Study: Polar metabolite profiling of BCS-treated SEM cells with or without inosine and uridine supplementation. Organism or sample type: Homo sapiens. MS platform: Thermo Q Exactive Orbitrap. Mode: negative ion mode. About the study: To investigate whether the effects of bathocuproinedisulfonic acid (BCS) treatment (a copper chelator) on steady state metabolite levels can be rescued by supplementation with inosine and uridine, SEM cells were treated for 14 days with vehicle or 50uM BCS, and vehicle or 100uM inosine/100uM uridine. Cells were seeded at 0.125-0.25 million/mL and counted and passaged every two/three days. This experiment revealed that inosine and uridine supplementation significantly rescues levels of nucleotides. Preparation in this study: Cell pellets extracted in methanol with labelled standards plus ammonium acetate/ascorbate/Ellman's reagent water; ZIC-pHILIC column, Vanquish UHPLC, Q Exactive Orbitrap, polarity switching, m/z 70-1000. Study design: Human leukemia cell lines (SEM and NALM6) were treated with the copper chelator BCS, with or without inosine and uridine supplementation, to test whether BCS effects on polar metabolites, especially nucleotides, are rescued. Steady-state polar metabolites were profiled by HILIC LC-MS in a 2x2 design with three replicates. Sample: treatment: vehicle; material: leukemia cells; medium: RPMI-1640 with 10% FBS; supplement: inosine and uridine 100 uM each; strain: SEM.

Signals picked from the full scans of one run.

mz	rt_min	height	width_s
139.053	16.27	1.9e4	15
139.011	16.27	1.9e4	17
276.932	16.29	3.2e4	61
175.087	16.29	2.3e4	26
339.057	16.29	2.0e4	10
194.047	16.31	2.4e4	39
335.902	16.31	2.3e4	58
112.989	16.33	1.6e5	7
369.988	16.33	6.2e4	18
380.863	16.33	2.2e4	15
126.906	16.33	1.9e4	17
292.891	16.35	4.2e4	72
389.986	16.35	3.7e4	50
392.863	16.35	3.5e4	82
102.020	16.35	2.2e4	15
166.024	16.35	2.0e4	55
210.034	16.35	2.0e4	18
334.003	16.37	2.8e4	17
129.021	16.39	1.1e6	9
199.955	16.39	2.6e4	11
127.041	16.39	2.2e4	30
80.965	16.41	6.9e5	13
157.015	16.41	5.4e4	49
118.024	16.41	2.3e4	46
135.972	16.41	2.2e4	17
199.098	16.41	2.0e4	6
371.975	16.41	2.0e4	12
74.994	16.43	6.3e4	73
408.899	16.43	2.9e4	50
139.010	16.43	2.1e4	16
260.918	16.43	2.0e4	35
96.960	16.45	6.0e5	24
136.941	16.45	3.2e4	176
330.922	16.45	2.1e4	18
406.902	16.47	1.5e5	100
283.961	16.47	4.5e4	29
414.845	16.47	3.7e4	45
151.052	16.47	2.6e4	32
427.957	16.47	2.0e4	11
401.960	16.49	2.1e5	17
425.971	16.49	1.7e5	20
328.925	16.49	1.5e5	121
196.980	16.49	3.3e4	32
399.021	16.49	3.1e4	20
108.005	16.49	2.7e4	44
398.957	16.49	2.7e4	39
197.978	16.49	2.3e4	9
140.073	16.49	2.0e4	10
158.977	16.51	7.1e4	20
430.864	16.51	2.7e4	55
277.056	16.51	2.6e4	37
234.933	16.53	2.3e4	42
234.922	16.53	2.2e4	9
213.187	16.53	2.1e4	22
175.018	16.55	4.3e4	55
388.892	16.55	2.9e4	39
258.008	16.55	2.7e4	57
134.917	16.55	2.6e4	96
332.897	16.55	2.5e4	79
169.099	16.55	2.3e4	32
96.960	16.57	5.3e5	12
112.990	16.57	1.7e5	13
189.041	16.57	2.3e4	20
155.073	16.57	2.0e4	24
184.026	16.59	2.4e4	26
173.047	16.59	2.2e4	51
178.935	16.59	2.1e4	40
297.917	16.59	2.0e4	20
183.000	16.61	2.3e4	40
341.109	16.63	2.3e4	33
337.898	16.63	2.0e4	17
112.989	16.65	1.5e5	7
210.932	16.65	5.8e4	60
338.989	16.65	2.0e4	27
134.962	16.67	4.4e4	97
136.864	16.67	3.4e4	122
357.010	16.67	2.5e4	9
108.046	16.67	1.9e4	17
154.089	16.69	2.4e4	17
428.933	16.69	2.0e4	23
112.014	16.71	2.2e4	33
78.959	16.71	2.0e4	12
169.088	16.74	2.1e4	16
394.944	16.76	3.5e4	10
436.828	16.76	2.2e4	13
258.008	16.76	2.0e4	25
80.965	16.78	6.7e5	10
330.871	16.78	1.9e4	10
314.886	16.80	6.9e4	133
313.931	16.80	3.1e4	42
235.954	16.80	2.8e4	33
197.978	16.80	2.4e4	36
208.935	16.82	1.4e5	82
170.981	16.82	2.4e4	22
137.045	16.82	2.2e4	28
417.031	16.82	2.2e4	28
112.989	16.88	1.6e5	5
250.948	16.88	1.2e5	141
134.866	16.88	8.2e4	91
174.964	16.88	3.5e4	26
288.909	16.88	3.1e4	68
153.993	16.88	2.3e4	11
383.047	16.88	2.3e4	9
286.912	16.90	6.4e4	39
310.902	16.90	4.1e4	68
277.144	16.90	2.0e4	43
394.757	16.90	1.8e4	17
176.934	16.92	3.4e4	118
238.892	16.92	3.0e4	83
365.009	16.92	2.1e4	49
80.965	16.94	7.2e5	13
177.093	16.94	2.1e4	36
112.989	16.96	1.7e5	11
297.917	16.96	2.5e4	9
157.015	16.98	4.5e4	39
244.987	16.98	2.2e4	55
243.180	16.98	1.9e4	11
169.099	17.00	2.2e4	27
83.025	17.00	2.0e4	15
394.944	17.06	2.9e4	11
295.885	17.06	2.9e4	48
426.991	17.06	2.6e4	17
395.000	17.06	2.3e4	12
297.883	17.06	2.1e4	29
436.827	17.06	1.9e4	10
74.994	17.08	5.9e4	40
124.005	17.10	2.6e4	5
178.052	17.10	2.1e4	14
80.965	17.12	6.5e5	9
228.000	17.12	2.4e4	31
338.989	17.12	1.9e4	20
242.905	17.16	2.3e4	62
241.030	17.21	1.9e4	20
80.965	17.23	6.9e5	16
128.009	17.23	2.2e4	21
108.023	17.23	2.1e4	17
127.041	17.23	2.0e4	44
112.989	17.25	1.6e5	14
95.025	17.29	2.2e4	12
135.047	17.31	1.9e4	9
236.005	17.33	2.0e4	29
112.990	17.37	1.6e5	7
122.969	17.41	3.5e5	28
